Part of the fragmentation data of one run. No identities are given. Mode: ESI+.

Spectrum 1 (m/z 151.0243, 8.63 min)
65.995 → 20
81.070 → 35
91.058 → 27
93.070 → 24
95.050 → 28
95.086 → 30
123.080 → 35
128.019 → 37
146.030 → 24
151.024 → 100

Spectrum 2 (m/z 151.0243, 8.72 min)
73.899 → 22
81.070 → 25
93.037 → 20
95.049 → 37
95.086 → 37
109.065 → 44
123.081 → 31
128.020 → 30
151.024 → 100

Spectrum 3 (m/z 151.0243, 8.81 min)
68.047 → 20
81.071 → 53
105.070 → 24
107.085 → 41
109.065 → 33
109.101 → 27
128.020 → 29
146.029 → 24
151.025 → 100

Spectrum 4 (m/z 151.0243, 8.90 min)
73.047 → 34
82.887 → 26
89.059 → 24
95.087 → 38
109.065 → 42
128.020 → 35
151.024 → 100

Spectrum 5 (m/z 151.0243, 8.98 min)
93.070 → 34
95.086 → 36
99.054 → 21
109.065 → 33
128.019 → 44
151.024 → 100

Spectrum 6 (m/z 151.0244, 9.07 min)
67.055 → 19
95.086 → 38
105.070 → 24
107.086 → 27
109.065 → 27
118.035 → 22
123.080 → 29
128.019 → 39
151.025 → 100

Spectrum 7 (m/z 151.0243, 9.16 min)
81.070 → 65
93.071 → 35
95.086 → 59
97.925 → 30
109.065 → 66
109.101 → 43
117.967 → 31
123.055 → 32
132.834 → 36
151.024 → 100

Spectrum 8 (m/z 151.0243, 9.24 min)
81.070 → 26
95.086 → 44
105.070 → 29
107.086 → 22
109.065 → 27
109.102 → 18
123.117 → 28
128.019 → 33
151.024 → 100

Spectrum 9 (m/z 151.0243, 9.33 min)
67.055 → 43
69.001 → 30
81.070 → 36
89.861 → 28
95.086 → 60
100.025 → 43
109.065 → 71
109.103 → 31
123.080 → 51
141.154 → 30
151.025 → 100

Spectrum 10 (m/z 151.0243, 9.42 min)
81.070 → 47
95.086 → 54
105.070 → 36
109.065 → 50
109.101 → 30
123.081 → 32
128.020 → 36
151.024 → 100

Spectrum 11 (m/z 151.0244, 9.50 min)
67.055 → 35
81.071 → 51
95.086 → 40
109.065 → 46
109.101 → 35
128.020 → 55
151.024 → 100

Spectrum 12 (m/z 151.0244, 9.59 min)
91.055 → 19
93.070 → 21
95.086 → 47
97.069 → 17
105.070 → 23
109.065 → 30
109.101 → 20
128.019 → 25
146.031 → 18
151.024 → 100

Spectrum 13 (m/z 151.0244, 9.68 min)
56.982 → 36
59.056 → 30
81.070 → 52
95.086 → 56
100.025 → 32
105.071 → 36
109.065 → 42
109.102 → 37
128.019 → 64
151.024 → 100

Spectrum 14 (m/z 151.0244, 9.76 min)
81.070 → 45
92.042 → 28
95.086 → 47
105.070 → 56
107.086 → 36
109.065 → 72
128.019 → 41
151.025 → 100

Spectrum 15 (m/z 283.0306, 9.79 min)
219.890 → 9
266.997 → 17
268.978 → 100

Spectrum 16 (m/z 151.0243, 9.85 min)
57.977 → 20
81.071 → 38
95.086 → 60
109.065 → 51
113.975 → 24
114.120 → 22
123.081 → 28
128.020 → 37
140.881 → 23
151.024 → 100

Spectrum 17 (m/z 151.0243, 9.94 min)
93.070 → 25
95.086 → 36
105.070 → 33
107.086 → 28
109.065 → 38
114.997 → 33
123.080 → 39
133.100 → 25
151.024 → 100

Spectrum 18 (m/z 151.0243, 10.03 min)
93.991 → 31
95.086 → 99
100.025 → 40
105.070 → 52
109.065 → 53
116.005 → 34
127.037 → 33
151.024 → 100

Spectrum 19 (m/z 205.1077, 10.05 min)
137.009 → 5
139.025 → 1
150.087 → 1
153.003 → 19
155.019 → 22
157.132 → 1
167.056 → 1
171.014 → 100
171.038 → 2
179.056 → 3
181.071 → 3
197.066 → 17

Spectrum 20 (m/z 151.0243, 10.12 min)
81.070 → 42
93.055 → 24
95.086 → 31
100.025 → 26
108.990 → 26
128.019 → 58
128.873 → 24
151.024 → 100

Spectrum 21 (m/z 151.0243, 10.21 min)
81.070 → 31
93.994 → 27
95.086 → 44
100.025 → 50
109.065 → 61
123.080 → 33
128.019 → 41
146.029 → 32
151.024 → 100

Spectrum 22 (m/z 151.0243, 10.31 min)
95.086 → 59
105.070 → 65
109.065 → 58
123.080 → 43
128.019 → 56
135.135 → 37
151.025 → 100

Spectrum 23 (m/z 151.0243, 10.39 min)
81.071 → 64
95.049 → 49
95.086 → 75
109.065 → 74
109.102 → 52
123.081 → 49
128.020 → 88
151.024 → 100

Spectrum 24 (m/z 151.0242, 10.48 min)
67.055 → 58
81.070 → 45
95.086 → 77
100.025 → 43
105.071 → 29
107.085 → 35
109.065 → 42
128.020 → 61
151.024 → 100

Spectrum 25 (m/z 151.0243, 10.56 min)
57.006 → 23
67.055 → 35
100.025 → 38
151.024 → 100

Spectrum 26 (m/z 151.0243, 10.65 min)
62.003 → 24
67.055 → 29
95.086 → 44
105.070 → 38
109.065 → 36
128.020 → 53
151.025 → 100

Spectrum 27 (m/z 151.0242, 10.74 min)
81.070 → 31
95.086 → 67
100.025 → 33
109.065 → 57
109.101 → 50
121.885 → 27
123.080 → 28
128.020 → 62
133.101 → 24
142.112 → 30
151.024 → 100

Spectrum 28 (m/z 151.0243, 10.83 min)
81.070 → 35
95.086 → 63
105.070 → 38
109.065 → 33
109.102 → 38
117.008 → 25
123.080 → 30
128.020 → 40
151.025 → 100

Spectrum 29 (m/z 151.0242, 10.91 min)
81.070 → 49
95.050 → 27
95.086 → 57
100.025 → 50
105.070 → 47
109.065 → 63
123.081 → 34
128.020 → 65
146.029 → 45
151.024 → 100

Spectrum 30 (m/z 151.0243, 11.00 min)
56.068 → 30
77.024 → 35
81.070 → 66
93.070 → 45
95.049 → 42
95.086 → 67
105.070 → 39
109.065 → 59
123.081 → 51
123.116 → 29
128.019 → 81
133.155 → 35
146.030 → 35
151.024 → 100

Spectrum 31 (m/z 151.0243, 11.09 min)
67.055 → 34
81.070 → 58
95.086 → 47
100.025 → 25
109.065 → 27
109.102 → 44
123.080 → 28
128.019 → 64
151.024 → 100

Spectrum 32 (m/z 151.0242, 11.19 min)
64.933 → 26
67.055 → 48
75.044 → 30
81.071 → 33
95.086 → 54
100.025 → 35
109.065 → 50
109.101 → 49
128.020 → 55
141.834 → 30
151.024 → 100

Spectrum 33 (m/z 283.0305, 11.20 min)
81.071 → 6
224.230 → 7
266.998 → 14
268.978 → 100

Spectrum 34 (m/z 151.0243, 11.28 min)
67.055 → 24
81.070 → 45
82.014 → 28
86.994 → 29
93.071 → 31
95.086 → 62
100.025 → 38
105.071 → 29
109.010 → 25
109.065 → 38
109.101 → 34
128.020 → 54
133.101 → 26
151.025 → 100

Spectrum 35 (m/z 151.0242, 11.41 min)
51.956 → 27
67.055 → 38
79.055 → 39
81.071 → 63
95.086 → 79
100.025 → 44
105.070 → 31
109.065 → 43
123.081 → 42
128.019 → 45
151.024 → 100

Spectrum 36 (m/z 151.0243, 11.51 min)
67.055 → 31
81.070 → 53
95.086 → 30
100.024 → 30
101.981 → 26
105.070 → 26
107.086 → 31
109.065 → 70
109.102 → 58
118.035 → 42
123.118 → 25
128.019 → 52
151.024 → 100

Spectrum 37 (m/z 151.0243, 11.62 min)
81.070 → 53
95.086 → 91
105.070 → 45
109.065 → 46
109.102 → 53
112.906 → 37
128.019 → 41
151.024 → 100

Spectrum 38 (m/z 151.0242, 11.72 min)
67.055 → 60
81.070 → 67
95.086 → 100
100.025 → 48
105.070 → 46
107.086 → 41
109.065 → 56
109.102 → 39
151.025 → 100

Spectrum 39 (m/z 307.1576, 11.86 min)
197.011 → 36
198.991 → 24
213.006 → 46
214.986 → 65
219.058 → 13
219.083 → 14
225.043 → 15
229.001 → 100
232.996 → 16
233.047 → 13
241.038 → 13
247.012 → 29
257.033 → 23
289.109 → 26

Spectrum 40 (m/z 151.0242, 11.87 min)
67.036 → 37
81.070 → 68
93.070 → 38
95.086 → 100
107.086 → 38
109.101 → 49
123.080 → 36
128.019 → 82
151.024 → 80

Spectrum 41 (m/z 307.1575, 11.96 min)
197.012 → 28
198.991 → 28
213.007 → 45
214.986 → 51
225.043 → 20
229.002 → 100
232.996 → 18
233.046 → 12
239.059 → 16
241.037 → 14
247.013 → 26
257.033 → 25
289.107 → 11
307.156 → 14

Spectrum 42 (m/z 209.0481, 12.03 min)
78.999 → 50
95.085 → 47
110.855 → 50
203.939 → 67
209.048 → 100

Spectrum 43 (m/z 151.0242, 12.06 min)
67.055 → 60
81.070 → 60
93.070 → 41
95.086 → 87
100.025 → 45
105.070 → 60
109.065 → 71
109.102 → 50
123.080 → 48
128.019 → 100
132.085 → 32
151.025 → 100

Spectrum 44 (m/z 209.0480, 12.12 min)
69.071 → 34
81.071 → 36
149.133 → 39
203.938 → 70
209.049 → 100

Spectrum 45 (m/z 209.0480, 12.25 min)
69.070 → 100
73.048 → 44
77.870 → 48
82.974 → 53
83.086 → 61
93.070 → 70
95.086 → 99
121.101 → 54
122.152 → 54
132.031 → 54
165.028 → 46
203.939 → 63
209.048 → 92

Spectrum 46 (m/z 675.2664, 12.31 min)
428.184 → 17
442.201 → 21
469.186 → 35
470.190 → 17
501.215 → 10
513.175 → 22
514.179 → 19
525.215 → 12
557.149 → 8
557.240 → 100
588.260 → 49
615.243 → 31
616.249 → 58
643.238 → 16

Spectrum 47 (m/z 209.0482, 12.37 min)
123.001 → 37
194.108 → 48
209.049 → 100

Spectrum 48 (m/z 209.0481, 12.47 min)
71.024 → 25
179.086 → 38
191.181 → 29
194.108 → 59
209.048 → 100

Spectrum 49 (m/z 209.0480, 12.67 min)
69.070 → 51
107.086 → 31
203.938 → 54
209.048 → 100

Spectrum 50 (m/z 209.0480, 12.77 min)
55.958 → 28
81.071 → 38
88.972 → 32
209.048 → 100

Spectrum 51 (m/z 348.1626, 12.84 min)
52.976 → 4
216.946 → 16
216.973 → 15
232.017 → 6
232.043 → 85
246.059 → 5
258.030 → 4
303.312 → 6
314.024 → 5
316.137 → 100
348.165 → 22

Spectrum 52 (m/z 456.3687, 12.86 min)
107.938 → 5
137.009 → 7
153.004 → 21
155.019 → 26
171.014 → 100
197.066 → 33
221.986 → 7
222.007 → 7
247.864 → 5

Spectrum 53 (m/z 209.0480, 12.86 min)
85.895 → 39
95.086 → 46
209.048 → 100

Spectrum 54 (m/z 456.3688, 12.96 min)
153.004 → 11
155.019 → 22
171.014 → 100
179.055 → 8
182.104 → 6
197.066 → 34
258.029 → 6
386.011 → 8
391.302 → 8

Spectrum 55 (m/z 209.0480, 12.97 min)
69.054 → 28
69.071 → 28
80.116 → 28
100.095 → 29
203.938 → 29
209.048 → 100

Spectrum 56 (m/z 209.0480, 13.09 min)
179.086 → 39
194.109 → 67
209.048 → 100

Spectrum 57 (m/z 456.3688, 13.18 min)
137.009 → 6
153.003 → 18
155.019 → 16
171.014 → 100
197.066 → 41

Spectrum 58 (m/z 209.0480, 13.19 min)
168.158 → 60
207.033 → 62
209.046 → 100

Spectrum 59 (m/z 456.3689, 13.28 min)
153.004 → 18
155.019 → 21
159.996 → 5
171.014 → 100
197.066 → 31
216.816 → 40
303.314 → 9
303.347 → 9
309.174 → 5

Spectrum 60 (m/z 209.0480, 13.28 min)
95.086 → 37
194.108 → 51
209.049 → 100

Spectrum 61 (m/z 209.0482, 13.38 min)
73.017 → 52
184.041 → 54
207.032 → 62
209.047 → 100

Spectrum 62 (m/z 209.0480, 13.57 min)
65.950 → 34
135.080 → 50
199.767 → 34
207.034 → 37
209.049 → 100

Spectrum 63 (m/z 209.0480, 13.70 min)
75.091 → 47
209.048 → 100

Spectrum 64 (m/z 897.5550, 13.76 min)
85.029 → 6
94.071 → 5
116.075 → 4
169.875 → 5
171.165 → 5
183.098 → 4
405.136 → 12
481.279 → 7
495.292 → 11
643.326 → 19
657.348 → 25
735.500 → 7
897.555 → 100

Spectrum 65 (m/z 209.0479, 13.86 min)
65.023 → 38
132.870 → 37
141.161 → 38
209.049 → 100

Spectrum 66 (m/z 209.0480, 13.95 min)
75.076 → 40
94.125 → 36
142.832 → 38
209.049 → 100

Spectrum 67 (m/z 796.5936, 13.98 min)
57.071 → 16
74.097 → 100
161.191 → 5
217.067 → 31
303.315 → 10
389.116 → 6
473.423 → 5
570.937 → 5

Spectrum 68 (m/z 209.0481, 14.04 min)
70.951 → 27
209.048 → 100

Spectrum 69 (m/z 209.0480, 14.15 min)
167.848 → 30
180.047 → 37
209.048 → 100

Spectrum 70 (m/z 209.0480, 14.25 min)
50.727 → 34
51.541 → 36
97.679 → 38
150.307 → 41
209.048 → 100

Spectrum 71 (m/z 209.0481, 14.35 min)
55.992 → 80
69.071 → 71
73.998 → 85
173.977 → 72
209.048 → 100

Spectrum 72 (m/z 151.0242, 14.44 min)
67.055 → 39
68.891 → 26
81.070 → 66
81.099 → 27
93.070 → 31
95.086 → 31
100.025 → 29
105.070 → 35
107.086 → 38
128.019 → 52
151.025 → 100

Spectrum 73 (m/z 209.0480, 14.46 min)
134.951 → 90
139.950 → 100

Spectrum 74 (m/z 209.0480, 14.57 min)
100.008 → 38
209.047 → 100

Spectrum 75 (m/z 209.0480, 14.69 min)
56.062 → 26
209.048 → 100

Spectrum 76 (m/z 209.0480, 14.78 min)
98.925 → 29
100.128 → 30
170.099 → 26
207.033 → 33
209.048 → 100

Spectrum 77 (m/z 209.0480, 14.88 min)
53.788 → 26
61.133 → 30
76.234 → 34
92.414 → 35
147.724 → 30
158.715 → 27
185.258 → 30
209.048 → 100

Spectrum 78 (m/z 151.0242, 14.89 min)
59.022 → 36
81.070 → 41
95.086 → 48
100.026 → 35
109.065 → 48
109.102 → 51
123.080 → 66
128.019 → 66
144.174 → 35
151.024 → 100

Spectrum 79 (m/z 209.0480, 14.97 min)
91.087 → 30
177.168 → 28
196.811 → 34
209.048 → 100

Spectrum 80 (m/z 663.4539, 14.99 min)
57.071 → 24
66.921 → 6
78.913 → 6
242.964 → 7
327.078 → 25
383.140 → 40
418.089 → 6
439.204 → 58
495.265 → 100
551.330 → 36
581.645 → 7
607.387 → 9

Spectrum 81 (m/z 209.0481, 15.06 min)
121.906 → 29
203.941 → 32
209.049 → 100

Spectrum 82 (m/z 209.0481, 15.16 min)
177.927 → 35
209.049 → 100

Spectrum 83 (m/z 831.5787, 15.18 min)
74.097 → 48
75.100 → 6
306.265 → 5
369.957 → 5
421.237 → 8
465.228 → 16
479.243 → 14
480.941 → 5
503.242 → 8
521.256 → 5
552.273 → 37
553.280 → 100
650.716 → 6
831.573 → 33

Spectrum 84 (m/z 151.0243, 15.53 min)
81.070 → 25
100.025 → 41
105.003 → 21
109.904 → 25
118.035 → 26
123.080 → 24
128.019 → 100
141.952 → 22
146.030 → 38
151.024 → 78

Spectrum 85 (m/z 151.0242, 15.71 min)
89.966 → 39
95.086 → 59
109.066 → 42
109.903 → 49
117.966 → 42
128.019 → 84
140.982 → 42
151.025 → 100

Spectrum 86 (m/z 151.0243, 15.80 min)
81.070 → 35
81.946 → 31
87.093 → 28
100.025 → 47
109.065 → 32
117.966 → 67
128.019 → 46
146.030 → 32
151.025 → 100

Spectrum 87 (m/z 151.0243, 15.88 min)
79.004 → 17
81.945 → 18
95.085 → 18
107.086 → 16
116.967 → 19
117.966 → 34
128.020 → 33
151.024 → 100

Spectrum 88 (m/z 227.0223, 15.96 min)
51.006 → 69
69.071 → 97
224.253 → 100

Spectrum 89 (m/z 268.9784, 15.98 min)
57.071 → 4
83.086 → 3
224.262 → 4
268.978 → 100

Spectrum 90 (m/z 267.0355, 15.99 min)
73.047 → 100
82.110 → 8
91.058 → 94
224.248 → 13
224.270 → 11
225.041 → 8
227.020 → 11
229.002 → 32
240.946 → 8
251.004 → 14
252.983 → 30
265.020 → 18
267.032 → 15

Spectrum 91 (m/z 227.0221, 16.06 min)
69.071 → 31
86.097 → 31
87.015 → 27
90.105 → 25
96.897 → 28
227.021 → 100

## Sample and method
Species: Stanieria cyanosphaera SAG 33.87
Acquired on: Q Exactive HF
Sample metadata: setting: shaking flask culture; extract: 80% methanol; material: cell pellet
Title: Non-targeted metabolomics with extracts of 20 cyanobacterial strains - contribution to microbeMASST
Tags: Cyanobacteria, Non-targeted metabolomics
